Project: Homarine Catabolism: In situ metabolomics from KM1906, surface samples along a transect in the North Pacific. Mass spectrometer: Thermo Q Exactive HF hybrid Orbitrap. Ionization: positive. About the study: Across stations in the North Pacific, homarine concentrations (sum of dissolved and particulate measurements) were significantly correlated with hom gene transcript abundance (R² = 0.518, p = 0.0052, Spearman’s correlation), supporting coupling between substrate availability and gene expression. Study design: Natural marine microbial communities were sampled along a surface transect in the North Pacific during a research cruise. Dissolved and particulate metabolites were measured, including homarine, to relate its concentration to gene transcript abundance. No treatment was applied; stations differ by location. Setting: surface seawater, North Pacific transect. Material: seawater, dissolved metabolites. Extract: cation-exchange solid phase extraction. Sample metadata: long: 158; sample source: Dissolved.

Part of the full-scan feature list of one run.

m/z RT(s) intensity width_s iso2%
580.860 990 1.8e4 61 -
369.135 991 2.0e4 42 -
240.884 991 1.8e4 79 -
324.077 992 4.3e4 42 -
75.094 992 2.0e4 35 -
358.201 992 1.7e4 26 -
443.899 992 1.6e4 27 -
162.907 993 3.7e4 103 -
188.128 993 2.0e4 38 -
256.165 993 1.5e4 17 -
422.869 994 5.8e4 181 -
395.920 994 5.3e4 183 -
109.076 994 1.9e4 35 -
138.091 994 1.6e4 14 -
581.842 994 1.6e4 17 -
119.040 994 1.5e4 10 -
172.097 994 1.5e4 75 -
357.973 995 2.3e4 92 -
169.086 995 1.7e4 79 -
123.081 995 1.6e4 68 -
210.196 995 1.6e4 9 -
462.147 995 1.6e4 12 -
314.147 995 1.5e4 21 -
367.094 996 5.6e4 33 -
473.897 996 2.8e4 165 -
136.076 996 2.0e4 112 -
178.123 996 1.9e4 39 -
227.200 996 1.6e4 15 -
457.879 997 3.6e4 95 -
582.839 997 3.1e4 147 -
121.101 997 1.5e4 39 -
502.881 998 2.6e4 71 -
124.041 999 2.1e4 24 -
499.894 999 1.7e4 76 -
354.099 1000 1.7e4 25 -
401.887 1001 6.0e4 183 -
506.853 1001 1.7e4 73 -
202.933 1001 1.6e4 8 -
412.889 1001 1.5e4 16 -
230.175 1003 1.7e4 104 -
216.159 1003 1.6e4 75 -
284.295 1003 1.5e4 22 -
195.088 1004 1.8e4 60 -
378.862 1004 1.5e4 17 -
289.248 1005 1.5e4 11 -
556.842 1007 1.8e4 48 -
209.154 1008 1.5e4 25 -
143.011 1009 1.6e4 33 -
294.972 1010 2.0e4 66 -
151.097 1010 1.9e4 39 -
104.107 1010 1.7e4 22 -
189.113 1010 1.5e4 8 -
678.827 1010 1.5e4 42 -
321.914 1011 3.7e4 114 -
229.199 1011 1.6e4 50 -
72.045 1011 1.5e4 85 -
84.045 1011 1.5e4 17 -
304.899 1011 4.2e4 182 -
378.862 1011 2.0e4 5 -
215.164 1011 1.7e4 19 -
362.928 1012 2.9e4 36 -
101.035 1012 1.8e4 56 -
173.081 1014 1.5e4 16 -
470.938 1015 2.1e4 32 -
212.165 1015 2.0e4 315 -
297.960 1015 1.6e4 7 -
157.122 1017 1.9e4 96 -
517.904 1017 1.7e4 39 -
63.064 1017 1.6e4 45 -
128.082 1017 1.5e4 12 -
133.101 1018 1.5e4 15 -
166.064 1019 1.9e4 89 -
416.861 1019 1.7e4 122 -
478.866 1020 6.3e4 182 -
100.051 1020 1.8e4 8 -
397.915 1021 5.1e4 178 -
444.895 1021 2.4e4 136 -
480.858 1021 1.9e4 92 -
130.065 1022 1.5e4 31 -
139.075 1023 2.1e4 187 -
106.972 1023 1.9e4 109 -
599.853 1023 1.5e4 25 -
404.859 1024 2.0e4 138 -
178.123 1024 1.7e4 30 -
399.891 1025 7.0e4 182 -
382.877 1025 6.5e4 180 -
338.870 1025 2.2e4 134 -
303.903 1025 1.9e4 100 -
148.112 1025 1.7e4 42 -
82.053 1025 1.5e4 51 -
107.967 1026 1.7e4 86 -
249.185 1026 1.7e4 154 -
600.849 1027 3.1e4 139 -
521.876 1027 2.2e4 19 -
441.903 1027 1.8e4 19 -
460.854 1027 1.7e4 6 -
580.860 1027 1.6e4 9 -
620.780 1027 1.6e4 5 -
323.910 1027 2.0e4 161 -
296.918 1027 1.9e4 58 -
124.041 1027 1.8e4 25 -
379.901 1027 1.7e4 35 -
477.869 1028 1.8e4 37 -
129.957 1028 1.7e4 21 -
482.837 1030 2.7e4 67 -
240.918 1031 3.9e4 92 -
186.912 1031 2.2e4 72 -
217.950 1031 1.9e4 53 -
276.921 1031 1.8e4 65 -
208.127 1031 1.6e4 50 -
274.910 1033 2.2e4 63 -
97.051 1033 1.9e4 23 -
150.091 1033 1.5e4 32 -
70.041 1033 1.5e4 19 -
96.958 1035 7.0e4 188 -
124.041 1036 1.7e4 14 -
458.913 1036 1.7e4 12 -
198.944 1036 1.6e4 37 -
73.040 1037 1.8e4 30 -
142.948 1038 8.0e4 185 -
127.087 1038 1.7e4 45 -
227.201 1038 1.5e4 27 -
378.863 1039 1.9e4 24 -
212.936 1040 1.5e4 24 -
120.972 1042 2.9e4 89 -
124.041 1042 1.9e4 31 -
173.081 1042 1.5e4 8 -
136.950 1043 3.9e4 102 -
129.957 1043 1.9e4 25 -
280.900 1044 1.7e4 60 -
210.930 1044 1.6e4 38 -
122.007 1044 3.8e4 84 -
180.982 1044 1.8e4 25 -
71.050 1044 1.6e4 121 -
168.946 1045 8.4e4 91 -
315.920 1045 2.0e4 74 -
460.855 1045 1.5e4 9 -
230.916 1046 2.1e4 44 -
208.935 1047 3.0e4 42 -
477.869 1047 1.7e4 22 -
261.143 1047 1.5e4 8 -
195.122 1048 1.7e4 64 -
227.472 1048 1.5e4 24 -
203.956 1049 6.5e4 188 -
214.984 1049 2.2e4 34 -
298.903 1049 2.0e4 22 -
121.101 1049 1.8e4 45 -
596.879 1049 1.6e4 21 -
351.938 1049 1.5e4 41 -
242.907 1050 2.5e4 43 -
200.968 1050 2.4e4 54 -
165.068 1050 1.7e4 22 -
234.918 1051 7.1e4 79 -
268.893 1051 3.7e4 55 -
186.953 1051 3.5e4 46 -
186.944 1051 3.0e4 53 -
452.881 1051 2.1e4 73 -
375.938 1051 2.1e4 110 -
140.959 1052 4.5e4 80 -
274.894 1052 2.0e4 81 -
383.877 1052 1.7e4 68 -
164.930 1054 5.8e4 81 -
384.403 1055 1.6e4 11 -
279.903 1056 1.6e4 80 -
151.097 1056 1.5e4 45 -
77.039 1057 2.9e4 8 -
462.147 1058 1.6e4 108 -
202.933 1058 1.5e4 52 -
380.895 1058 1.5e4 24 -
220.925 1059 6.2e4 86 -
300.885 1059 4.5e4 77 -
356.279 1061 1.8e4 118 -
210.196 1061 1.5e4 4 -
158.118 1063 1.5e4 14 -
484.832 1064 2.2e4 8 -
328.834 1065 7.8e4 26 -
369.861 1065 2.4e4 27 -
381.854 1065 2.1e4 23 -
366.911 1065 2.0e4 20 -
124.097 1065 1.9e4 137 -
227.201 1065 1.5e4 27 -
264.893 1066 4.4e4 18 -
77.039 1066 2.8e4 10 -
385.923 1066 2.0e4 17 -
209.154 1066 1.8e4 57 -
241.059 1066 1.5e4 18 -
382.888 1067 6.7e4 20 -
125.108 1067 2.2e4 22 -
425.856 1067 2.0e4 24 -
517.862 1067 2.0e4 23 -
522.817 1067 1.9e4 8 -
403.874 1067 1.9e4 21 -
404.871 1067 1.9e4 19 -
337.890 1067 1.7e4 15 -
500.804 1067 1.6e4 7 -
569.827 1068 3.8e4 15 -
258.930 1068 2.9e4 13 -
521.819 1068 2.6e4 13 -
562.720 1068 2.5e4 13 -
603.742 1068 2.4e4 13 -
352.937 1068 2.3e4 17 -
531.885 1068 2.3e4 12 -
227.472 1068 2.0e4 33 -
302.990 1068 1.7e4 17 -
539.844 1068 1.5e4 17 -
625.725 1068 1.5e4 12 -
803.676 1069 3.7e4 10 -
781.694 1070 5.2e4 11 -
298.959 1070 4.6e4 13 -
592.835 1070 4.3e4 11 -
542.890 1070 3.7e4 13 -
344.929 1070 2.8e4 21 -
251.985 1070 1.9e4 77 -
188.128 1070 1.7e4 59 -
195.088 1070 1.7e4 56 -
776.739 1071 8.6e4 11 -
793.766 1071 6.3e4 10 -
278.862 1071 6.2e4 18 -
798.721 1071 6.1e4 10 -
771.784 1071 4.8e4 10 -
788.811 1071 4.0e4 8 -
516.863 1071 3.5e4 12 -
423.915 1071 2.3e4 20 -
439.884 1071 2.0e4 15 -
574.825 1071 2.0e4 12 -
166.064 1071 1.9e4 7 -
384.403 1071 1.9e4 20 -
276.964 1071 1.8e4 11 -
166.050 1071 1.8e4 48 -
564.871 1071 1.7e4 8 -
830.614 1071 1.6e4 7 -
285.964 1072 7.5e4 19 -
754.757 1072 5.4e4 10 -
597.791 1072 4.9e4 12 -
581.761 1072 2.7e4 13 -
576.805 1072 2.0e4 11 -
579.781 1072 2.0e4 12 -
229.199 1072 1.8e4 20 -
568.734 1073 6.2e4 17 -
319.880 1073 3.4e4 21 -
759.713 1073 2.7e4 9 -
526.773 1073 2.3e4 8 -
490.893 1073 1.6e4 13 -
547.845 1074 5.1e4 13 -
602.747 1074 4.0e4 16 -
357.892 1074 3.2e4 20 -
786.650 1074 2.1e4 10 -
185.154 1074 1.7e4 134 -
119.086 1074 1.5e4 25 -
320.929 1074 1.5e4 13 -
300.844 1075 7.4e4 20 -
85.051 1075 7.1e4 10 -
85.077 1075 6.1e4 12 -
159.022 1075 5.5e4 8 -
123.055 1075 4.4e4 18 -
624.728 1075 3.1e4 15 -
258.938 1075 3.1e4 12 -
86.097 1075 2.8e4 11 -
122.060 1075 2.7e4 12 -
535.782 1075 2.5e4 14 -
540.741 1075 2.4e4 9 -
325.885 1075 2.2e4 20 -
286.874 1075 2.2e4 18 -
130.065 1075 2.1e4 23 -
557.762 1075 2.0e4 8 -
148.112 1075 2.0e4 56 -
182.027 1075 2.0e4 21 -
340.268 1075 1.8e4 77 -
173.081 1075 1.7e4 30 -
232.114 1075 1.6e4 24 -
400.900 1075 1.5e4 16 -
170.154 1075 1.5e4 63 -
362.847 1076 8.4e4 23 -
120.056 1076 6.0e4 8 -
96.056 1076 5.5e4 19 -
107.086 1076 5.0e4 281 -
127.073 1076 4.2e4 6 -
341.862 1076 4.1e4 21 -
322.826 1076 3.1e4 27 -
97.051 1076 3.0e4 10 -
144.081 1076 2.2e4 16 -
107.061 1076 2.1e4 9 -
106.066 1076 2.1e4 26 -
108.045 1076 2.0e4 26 -
136.076 1076 1.9e4 33 -
93.041 1076 1.9e4 76 -
495.849 1076 1.7e4 9 -
75.094 1076 1.7e4 35 -
480.817 1077 3.0e4 26 -
363.844 1077 2.8e4 26 -
125.096 1077 2.7e4 13 -
590.715 1077 2.7e4 16 -
129.091 1077 2.2e4 94 -
368.827 1077 2.0e4 28 -
544.799 1077 1.9e4 23 -
108.056 1077 1.6e4 22 -
84.045 1077 1.6e4 41 -
166.144 1077 1.5e4 14 -
520.355 1078 2.9e4 18 -
70.041 1078 2.6e4 11 -
640.787 1078 2.3e4 23 -
662.769 1078 2.1e4 32 -
135.067 1078 2.0e4 20 -
359.872 1078 1.7e4 23 -
365.952 1079 1.5e4 5 -
384.829 1080 3.3e4 17 -
157.122 1080 1.9e4 17 -
684.750 1080 1.7e4 7 -
584.791 1081 2.7e4 20 -
562.809 1081 2.6e4 24 -
126.091 1081 1.8e4 17 -
255.116 1081 1.8e4 23 -
289.248 1081 1.6e4 27 -
367.094 1081 1.5e4 6 -
125.082 1083 2.3e4 21 -
72.045 1083 1.5e4 43 -
475.893 1085 2.1e4 146 -
93.045 1085 1.6e4 101 -
279.159 1086 6.0e4 899 -
440.906 1086 1.7e4 21 -
198.001 1086 1.5e4 10 -
153.127 1088 1.6e4 36 -
102.034 1089 1.5e4 9 -
356.280 1089 1.5e4 19 -
212.212 1090 2.0e4 158 -
172.116 1090 1.7e4 74 -
418.894 1090 1.6e4 16 -
383.876 1090 1.5e4 5 -
77.039 1091 4.1e4 25 -
261.143 1091 1.7e4 76 -
150.091 1091 1.6e4 8 -
142.996 1092 1.9e4 236 -
210.196 1092 1.7e4 12 -
304.937 1092 1.5e4 11 -
227.468 1095 1.7e4 18 -
211.169 1096 1.6e4 34 -
435.950 1096 1.5e4 15 -
202.144 1097 2.0e4 66 -
133.101 1097 1.5e4 24 -
430.782 1098 2.4e4 12 -
420.832 1098 2.0e4 14 -
440.873 1098 1.7e4 9 -
77.039 1098 3.7e4 33 -
399.846 1098 2.2e4 12 -
158.096 1098 1.6e4 14 -
442.814 1099 2.9e4 15 -
387.912 1099 2.7e4 10 -
464.796 1099 1.8e4 19 -
75.094 1099 1.8e4 10 -
462.854 1100 2.3e4 15 -
365.931 1100 1.9e4 11 -
415.876 1100 1.7e4 14 -
339.904 1100 1.6e4 10 -
408.800 1101 4.6e4 11 -
100.025 1101 1.6e4 49 -
151.096 1101 1.6e4 11 -
60.058 1102 1.9e4 77 -
252.046 1102 1.6e4 21 -
484.835 1103 2.1e4 13 -
421.827 1103 1.6e4 13 -
384.403 1106 1.9e4 31 -
124.041 1107 2.2e4 19 -
323.910 1107 1.6e4 35 -
362.929 1108 1.7e4 62 -
222.950 1108 1.5e4 42 -
175.119 1109 2.5e4 39 -
390.964 1109 2.2e4 57 -
216.159 1109 1.8e4 31 -
227.472 1109 1.5e4 15 -
105.043 1110 3.9e4 38 -
179.010 1110 1.8e4 139 -
66.035 1110 1.7e4 7 -
170.154 1110 1.5e4 27 -
186.185 1111 2.2e4 112 -
229.199 1111 1.6e4 40 -
438.843 1115 1.5e4 9 -
380.897 1115 1.7e4 46 -
209.154 1115 1.5e4 11 -
556.842 1115 1.5e4 10 -
480.858 1117 1.6e4 9 -
421.873 1118 1.5e4 22 -
143.011 1118 1.5e4 35 -
318.939 1119 4.7e4 54 -
323.910 1120 1.7e4 12 -
101.079 1120 1.5e4 24 -
303.903 1121 1.5e4 24 -
227.469 1122 1.6e4 19 -
476.891 1122 1.6e4 14 -
75.094 1122 1.6e4 29 -
395.920 1123 3.5e4 55 -
392.960 1123 2.4e4 125 -
457.879 1124 2.9e4 68 -
473.897 1124 1.9e4 127 -
316.188 1124 1.5e4 31 -
600.849 1124 1.5e4 18 -
158.118 1124 1.5e4 14 -
580.859 1124 1.5e4 22 -
178.986 1125 4.2e4 164 -
166.050 1125 1.5e4 14 -
159.149 1125 1.5e4 25 -
